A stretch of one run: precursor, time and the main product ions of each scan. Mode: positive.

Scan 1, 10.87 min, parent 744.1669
<peaks>
725.4979 100
725.8332 91
726.1686 58
744.1677 51
726.5025 30
726.8412 16
226.9517 12
724.8295 8
742.4971 6
725.1393 6
270.9763 5
90.9774 5
726.1140 5
740.4987 5
740.1653 5
725.6442 4
740.7784 4
87.0427 4
</peaks>

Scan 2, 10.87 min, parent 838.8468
<peaks>
226.9515 100
566.8994 23
362.9292 22
702.8619 22
158.9631 17
430.9129 12
634.8732 11
725.8364 8
362.8907 7
770.8362 7
294.9395 6
822.5692 6
363.9267 5
498.9140 5
835.5099 5
822.9211 5
835.9286 5
837.0240 5
</peaks>

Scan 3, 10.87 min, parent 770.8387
<peaks>
226.9496 100
430.9135 41
725.8374 36
498.8986 33
726.1648 23
725.5034 23
158.9650 22
769.1920 20
726.4954 17
362.9248 16
744.8319 16
768.8525 16
90.9780 15
744.4992 15
566.8903 10
744.1774 8
745.1611 8
634.8842 8
</peaks>

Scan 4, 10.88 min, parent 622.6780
<peaks>
619.3682 100
622.6728 91
620.3646 40
619.4467 35
226.9520 25
573.3588 22
343.1843 20
620.4321 19
218.9207 18
216.9200 18
337.1137 18
620.3127 16
349.0341 15
106.9680 14
311.2988 13
618.6661 13
488.9305 12
203.0586 12
</peaks>

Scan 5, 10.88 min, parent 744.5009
<peaks>
725.5032 100
725.8370 95
726.1711 67
744.5035 59
726.5097 26
226.9521 9
726.8448 7
430.9121 7
150.1317 4
725.1497 4
742.5052 4
724.8099 4
725.6496 3
726.0240 3
727.0008 3
742.0156 3
741.4999 2
724.5141 2
</peaks>

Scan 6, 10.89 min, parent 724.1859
<peaks>
724.1859 100
685.4352 95
720.5030 46
438.2906 36
721.5048 35
505.3331 34
686.4319 33
467.3197 29
720.7643 28
468.3183 26
447.2889 25
197.1153 25
244.1630 24
720.8322 23
213.1129 22
</peaks>

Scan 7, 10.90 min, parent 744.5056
<peaks>
725.8378 100
725.5049 76
726.1744 53
744.5054 51
726.5037 22
726.8420 8
226.9570 7
741.4880 5
742.5080 4
724.8389 3
430.9203 3
150.1283 3
158.9661 3
742.6540 3
200.9543 3
726.0394 3
726.0941 2
725.0323 2
</peaks>

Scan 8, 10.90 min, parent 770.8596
<peaks>
226.9514 100
725.8395 35
498.9026 25
362.9271 23
769.1918 23
430.9194 21
744.5074 19
725.5024 19
726.1743 18
726.5042 17
158.9667 16
566.8956 15
744.8534 9
768.2795 9
634.8881 7
768.8492 7
744.1638 7
499.9137 7
</peaks>

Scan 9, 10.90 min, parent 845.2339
<peaks>
822.5785 100
822.2415 84
822.9106 62
226.9542 42
843.5596 31
823.2545 25
823.5827 25
841.5914 22
820.5843 17
298.9746 14
821.8957 10
498.8936 9
821.5742 9
823.9441 9
430.9087 9
841.2449 8
177.0169 8
230.9808 7
</peaks>

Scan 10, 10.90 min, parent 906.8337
<peaks>
226.9514 100
362.9281 33
430.9198 23
158.9643 17
902.5982 16
634.8688 14
880.6118 12
702.8725 11
903.1092 11
498.9056 10
880.9572 10
861.2812 9
770.8559 8
726.1492 6
860.7011 6
880.2629 6
879.9328 5
863.5730 5
</peaks>

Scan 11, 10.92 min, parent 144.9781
<peaks>
121.9661 100
144.9819 33
131.9612 11
123.9652 4
</peaks>

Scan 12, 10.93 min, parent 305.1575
<peaks>
305.1561 100
212.2355 15
303.1749 4
80.0404 4
209.0039 3
255.9984 3
90.9777 3
126.9709 3
303.1400 3
218.9345 3
</peaks>

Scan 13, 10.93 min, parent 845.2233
<peaks>
822.5695 100
822.9089 56
822.2335 43
843.5566 42
226.9517 36
823.2380 29
841.5649 29
823.5730 29
842.2328 18
820.5578 18
823.9093 15
841.9066 14
821.5508 14
821.8854 13
158.9656 12
841.2524 11
822.7907 11
430.9131 10
</peaks>

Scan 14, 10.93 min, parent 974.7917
<peaks>
226.9515 100
362.9269 53
430.9158 27
158.9645 19
498.9001 13
702.8613 12
838.8369 8
336.9256 8
970.6520 8
634.8713 7
301.2136 6
556.8538 5
770.8475 5
227.9567 4
80.9499 4
338.9145 4
566.8660 4
726.5021 4
</peaks>

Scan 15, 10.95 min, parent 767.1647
<peaks>
226.9526 100
744.1679 26
726.1772 24
744.4949 22
362.9236 20
158.9648 19
725.4959 17
430.9071 14
101.0715 14
725.8376 13
745.1616 13
744.8300 11
764.1846 9
498.8983 9
566.8869 8
634.8794 8
726.5016 8
763.5153 6
</peaks>

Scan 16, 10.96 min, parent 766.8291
<peaks>
226.9504 100
744.4961 35
744.8365 29
744.1662 27
101.0702 27
498.9045 25
362.9273 25
158.9669 23
725.4938 22
745.5047 22
763.5109 22
566.8926 19
726.1759 17
430.9206 17
764.5271 14
725.8311 11
764.1766 9
634.8741 9
</peaks>

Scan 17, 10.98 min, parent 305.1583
<peaks>
305.1585 100
227.2708 4
220.0236 3
175.0508 3
212.2363 3
91.0563 2
80.0507 2
238.9161 2
257.1566 2
303.1703 2
264.0150 1
303.1361 1
</peaks>

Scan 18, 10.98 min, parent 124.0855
<peaks>
124.0865 100
100.9433 2
96.0457 2
84.0455 1
88.9832 1
105.9555 1
</peaks>

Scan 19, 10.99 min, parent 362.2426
<peaks>
362.2422 100
90.9772 43
158.9640 40
226.9522 36
135.8692 2
107.9675 2
159.9689 2
360.3610 2
227.9517 2
266.2148 2
90.9430 2
91.9811 2
268.2928 2
129.9738 2
278.2574 2
91.0541 1
293.2103 1
360.1915 1
</peaks>

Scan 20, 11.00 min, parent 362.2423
<peaks>
362.2413 100
90.9770 34
226.9518 28
158.9645 19
360.3530 3
227.9556 3
149.0235 1
271.2946 1
360.2333 1
203.0243 1
130.9461 1
159.9717 1
226.8476 1
163.0828 1
344.2185 1
91.9790 1
360.1130 1
176.9785 1
</peaks>

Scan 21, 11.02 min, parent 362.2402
<peaks>
362.2405 100
226.9504 29
90.9765 18
158.9635 17
360.3612 2
269.2976 1
360.3176 1
295.0584 1
201.8609 1
360.1637 1
106.0348 1
159.9624 1
90.9022 1
160.9690 1
230.0603 1
204.9714 1
174.9167 1
</peaks>

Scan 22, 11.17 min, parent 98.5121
<peaks>
87.0041 100
96.0092 87
90.9463 13
88.0065 13
97.0064 13
77.9993 11
86.0079 8
95.0120 3
88.9539 3
</peaks>

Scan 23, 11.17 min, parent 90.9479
<peaks>
87.0028 100
88.0055 90
78.9986 28
88.0248 26
90.9481 18
89.0056 15
</peaks>

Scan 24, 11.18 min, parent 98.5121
<peaks>
96.0095 100
87.0049 88
97.0109 17
78.0002 13
90.9464 8
88.0066 5
87.9647 5
82.9983 4
80.9731 4
96.0313 3
</peaks>

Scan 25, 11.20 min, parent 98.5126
<peaks>
87.0051 100
96.0096 92
77.9994 17
97.0106 17
95.0107 10
90.9499 7
88.0051 5
89.8823 5
84.9472 5
86.9814 4
86.0069 4
89.9621 3
75.9450 3
</peaks>

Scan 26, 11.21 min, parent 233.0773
<peaks>
233.0793 100
211.9427 28
188.9241 17
193.9335 7
229.9489 6
158.9324 5
161.0977 5
217.9212 5
197.0091 5
218.0762 5
123.9755 5
212.9916 5
164.9857 4
209.0623 4
209.9439 4
84.9571 3
206.9320 3
178.9045 3
</peaks>

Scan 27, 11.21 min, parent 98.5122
<peaks>
87.0049 100
96.0097 94
88.0063 9
90.9467 4
83.9964 4
86.0040 3
96.9876 3
</peaks>

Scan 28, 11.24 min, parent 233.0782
<peaks>
233.0758 100
211.9368 15
188.9240 14
209.9436 8
229.9549 7
181.0151 5
193.9319 5
124.0852 4
117.9314 4
209.0652 4
116.9717 4
155.9765 3
213.9319 3
195.9414 3
208.0040 3
210.9213 3
131.9760 3
185.9908 3
</peaks>

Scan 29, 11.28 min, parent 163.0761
<peaks>
163.0730 100
105.0347 54
113.9616 16
135.9906 15
139.9820 14
84.9587 12
140.9758 9
131.9784 8
133.9511 8
134.9885 8
158.0342 7
158.9689 7
119.9785 7
156.9785 7
150.9752 7
76.9525 6
159.9678 6
116.9643 5
</peaks>

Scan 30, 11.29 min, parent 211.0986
<peaks>
149.0609 100
105.0334 54
188.9194 21
206.9339 17
170.9121 15
193.9327 11
208.1124 9
95.0865 7
109.0849 7
186.9505 7
197.9191 7
180.9206 6
193.1145 6
130.0830 5
134.9418 5
163.9939 5
204.9704 5
208.9247 5
</peaks>

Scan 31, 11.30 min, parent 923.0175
<peaks>
923.0131 100
789.9863 63
677.9750 45
247.9317 29
321.9301 20
453.9479 18
565.9594 17
250.9124 11
433.9389 10
657.9611 9
545.9674 9
246.9164 8
245.9375 7
227.9291 7
678.9761 7
566.9423 7
790.9859 6
229.9197 6
</peaks>

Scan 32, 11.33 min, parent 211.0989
<peaks>
149.0591 100
105.0329 31
188.9293 10
193.9266 9
130.0819 8
150.0625 6
195.1194 4
201.0369 4
124.0453 4
197.9060 4
141.9733 3
162.8758 3
183.9566 3
191.9180 3
150.0417 3
207.9408 3
143.9963 3
130.0000 3
</peaks>

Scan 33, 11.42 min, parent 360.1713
<peaks>
163.0753 100
105.0323 17
164.0805 12
181.1058 8
292.8991 7
252.9246 7
268.8669 7
296.8669 7
315.8692 7
113.0991 7
314.8728 6
303.1398 6
98.9856 6
237.1102 6
154.9461 5
322.3831 5
216.8905 5
244.9264 5
</peaks>

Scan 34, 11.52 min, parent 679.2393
<peaks>
365.1356 100
337.1057 65
338.1147 17
366.1357 17
548.1987 16
482.4466 15
342.9124 10
321.8068 9
513.2186 9
248.8562 9
407.9579 8
463.0197 8
526.8906 8
375.8754 8
514.8798 8
583.2935 8
611.8112 8
399.1221 7
</peaks>

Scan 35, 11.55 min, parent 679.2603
<peaks>
365.1356 100
337.1109 40
366.1387 21
367.1459 16
600.3790 10
549.7234 9
145.0319 8
504.8153 8
494.3340 7
588.8477 7
460.8712 7
505.7659 7
433.2553 6
338.1136 6
467.9428 6
576.2555 6
632.8569 6
411.1593 6
</peaks>

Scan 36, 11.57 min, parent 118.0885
<peaks>
118.0863 100
74.9474 7
115.9653 7
85.9435 5
</peaks>

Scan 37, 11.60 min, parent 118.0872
<peaks>
118.0862 100
115.0550 6
112.9562 4
94.9468 4
</peaks>

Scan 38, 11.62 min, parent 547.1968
<peaks>
337.1045 100
338.1065 39
233.0772 11
526.9973 10
105.0305 9
234.0798 8
281.8348 7
465.3421 7
488.8408 6
283.0251 6
115.9578 6
280.9836 5
526.4869 5
133.9710 5
168.9379 5
240.0172 5
338.0551 5
459.8261 5
</peaks>

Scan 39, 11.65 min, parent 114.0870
<peaks>
90.9478 100
108.9584 36
74.9361 3
97.0641 2
108.8609 2
</peaks>

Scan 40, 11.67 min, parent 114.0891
<peaks>
90.9474 100
114.0911 62
108.9577 10
100.9447 8
96.0488 5
99.0266 5
97.0214 4
89.9614 4
</peaks>

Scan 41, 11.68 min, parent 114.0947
<peaks>
90.9476 100
114.0911 97
100.9397 13
108.9525 8
92.9478 6
110.0192 5
</peaks>

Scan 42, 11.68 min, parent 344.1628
<peaks>
163.0760 100
105.0335 20
164.0767 16
265.8941 6
240.9325 4
168.0312 4
232.0066 4
320.8832 3
303.8868 3
339.9084 3
253.0808 3
300.7715 3
100.9669 3
215.0227 3
229.9466 3
342.1877 3
130.9836 2
285.8448 2
</peaks>

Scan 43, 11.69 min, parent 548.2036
<peaks>
337.1056 100
233.0775 17
338.1013 16
526.9890 11
528.0129 9
387.8199 5
74.9284 4
484.8955 3
528.9890 3
248.9253 3
262.0391 3
402.7738 3
151.9795 3
450.8929 3
233.0483 3
407.0068 3
527.4727 3
186.9530 3
</peaks>

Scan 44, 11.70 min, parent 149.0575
<peaks>
149.0599 100
105.0327 27
125.0218 2
137.0174 2
125.9399 2
122.0181 1
135.1016 1
104.9967 1
</peaks>

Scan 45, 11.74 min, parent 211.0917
<peaks>
149.0593 100
105.0336 38
150.0616 12
211.0953 7
175.9694 4
149.0274 3
151.1096 3
188.8822 3
81.0710 3
171.0753 3
175.9945 3
151.0638 3
175.0986 3
152.1131 2
187.9430 2
193.0164 2
193.9218 2
</peaks>

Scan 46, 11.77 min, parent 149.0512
<peaks>
105.0330 100
135.1033 49
79.0557 7
104.0096 6
88.9525 5
131.9348 5
</peaks>

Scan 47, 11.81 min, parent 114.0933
<peaks>
114.0920 100
90.9482 91
100.9398 10
108.9559 7
97.0634 7
100.0036 6
92.9535 5
</peaks>

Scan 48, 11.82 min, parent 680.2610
<peaks>
365.1364 100
337.1058 36
366.1382 17
591.2072 6
500.8483 6
570.9424 5
355.2206 5
522.9659 5
338.1043 5
149.0602 5
518.8014 5
564.1880 5
339.1073 4
367.1422 4
163.0790 4
397.0630 4
650.6061 4
367.4288 4
</peaks>

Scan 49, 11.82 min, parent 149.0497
<peaks>
105.0333 100
132.0045 10
95.0506 9
104.0088 8
123.9618 8
135.1037 8
106.0372 7
141.0971 6
93.0695 6
130.9436 6
128.0163 5
121.9598 5
106.8910 5
138.9535 5
</peaks>

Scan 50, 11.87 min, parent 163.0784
<peaks>
105.0336 100
90.9457 11
116.9611 10
139.9844 10
122.9903 8
105.0135 7
117.9688 7
97.9707 6
118.0911 6
</peaks>

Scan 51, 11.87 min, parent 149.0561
<peaks>
149.0593 100
105.0324 14
106.0365 2
118.9941 1
108.9611 1
122.0052 1
128.9453 1
132.0011 1
</peaks>

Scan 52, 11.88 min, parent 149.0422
<peaks>
105.0335 100
117.0136 9
77.0409 8
106.0504 7
121.0303 5
</peaks>

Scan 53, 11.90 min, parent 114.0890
<peaks>
114.0920 100
90.9480 86
108.9585 18
96.0823 8
97.0631 6
100.9445 5
</peaks>

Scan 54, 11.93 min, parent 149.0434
<peaks>
105.0328 100
135.0996 42
95.0496 35
131.9808 20
136.9824 16
138.9524 16
105.9458 14
131.9251 13
78.9959 12
</peaks>

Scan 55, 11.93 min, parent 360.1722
<peaks>
163.0748 100
105.0333 18
314.8914 11
164.0774 7
329.8178 7
317.1745 6
303.0901 5
322.8768 5
257.0137 4
327.3983 4
337.8469 4
163.0502 4
246.9896 4
278.8493 3
</peaks>

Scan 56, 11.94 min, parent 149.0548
<peaks>
105.0339 100
115.0142 12
105.0070 9
144.9861 8
77.0374 7
132.0028 6
135.1046 6
</peaks>

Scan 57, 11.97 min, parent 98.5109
<peaks>
96.0101 100
87.0040 41
86.0055 12
90.9491 11
</peaks>

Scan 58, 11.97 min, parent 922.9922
<peaks>
789.9936 100
677.9772 95
247.9323 54
565.9705 38
321.9315 26
790.9937 23
678.9746 21
433.9401 17
451.9522 17
245.9363 14
248.9160 13
675.9758 13
319.9352 12
453.9592 11
246.9202 11
657.9675 11
431.9463 10
341.9309 9
</peaks>

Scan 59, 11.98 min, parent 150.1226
<peaks>
105.0339 100
135.1066 20
131.9258 9
137.1440 8
140.9515 8
132.0526 7
</peaks>

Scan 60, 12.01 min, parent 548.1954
<peaks>
337.1022 100
338.1083 24
233.0802 16
441.4264 8
526.9827 7
164.9727 5
369.7381 5
464.0061 5
526.5005 5
471.4998 5
511.8784 4
337.7083 4
453.2555 4
336.0566 4
345.8319 4
445.3465 4
491.2111 4
496.7553 4
</peaks>

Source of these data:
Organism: Homo sapiens
Acquired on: maXis
Sample: material: feces
Dataset: Danone fermentation study
MassIVE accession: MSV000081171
